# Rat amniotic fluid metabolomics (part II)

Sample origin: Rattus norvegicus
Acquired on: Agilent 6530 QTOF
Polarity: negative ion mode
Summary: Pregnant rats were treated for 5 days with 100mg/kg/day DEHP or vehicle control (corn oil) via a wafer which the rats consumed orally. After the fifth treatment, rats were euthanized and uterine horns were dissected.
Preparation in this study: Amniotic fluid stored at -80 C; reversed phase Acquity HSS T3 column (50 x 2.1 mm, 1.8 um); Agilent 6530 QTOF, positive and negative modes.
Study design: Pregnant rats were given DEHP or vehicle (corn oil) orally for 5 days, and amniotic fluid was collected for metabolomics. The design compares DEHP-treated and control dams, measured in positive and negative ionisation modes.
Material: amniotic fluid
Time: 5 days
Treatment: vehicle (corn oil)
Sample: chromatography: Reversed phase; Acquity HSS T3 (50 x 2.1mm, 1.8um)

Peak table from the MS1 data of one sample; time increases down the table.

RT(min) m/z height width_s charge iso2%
8.52 894.311 3.0e3 5 2 -
8.52 283.134 2.1e3 6 1 -
8.52 471.006 1.2e3 6 - -
8.52 547.162 1.2e3 7 - -
8.52 791.200 1.2e3 6 1 -
8.52 383.283 1.2e3 7 - -
8.52 876.150 9.4e2 5 1 58
8.53 441.122 2.1e3 9 1 -
8.53 744.244 1.3e3 5 2 -
8.54 739.232 9.2e2 6 2 -
8.55 843.216 4.3e3 8 1 20
8.55 415.127 2.4e3 9 - -
8.55 479.107 1.3e3 8 - -
8.55 477.099 9.7e2 6 - -
8.56 543.080 5.1e3 5 1 9
8.56 405.091 4.7e3 10 - -
8.56 911.203 1.2e3 5 1 -
8.56 849.230 1.3e3 4 1 -
8.57 549.096 1.8e3 5 1 -
8.57 533.051 1.3e3 4 - -
8.57 601.039 9.8e2 3 - -
8.57 187.097 9.3e2 6 - -
8.58 471.080 3.9e3 5 - -
8.58 611.066 1.8e3 5 - -
8.58 679.054 1.1e3 4 - -
8.59 473.077 1.3e3 4 - -
8.63 203.019 1.2e3 5 - -
8.65 256.955 9.5e2 16 - -
8.67 269.010 1.2e3 10 - -
8.68 145.086 1.1e3 7 - -
8.72 166.925 1.2e3 10 - -
8.72 190.928 1.2e3 28 - -
8.72 197.023 1.3e3 12 - -
8.72 304.078 1.1e3 5 - -
8.74 170.945 9.3e2 3 - -
8.76 232.916 1.5e3 15 - -
8.77 130.964 1.2e3 12 - -
8.79 359.124 2.6e3 5 - -
8.83 230.954 9.2e2 18 - -
8.86 178.975 1.7e3 58 - -
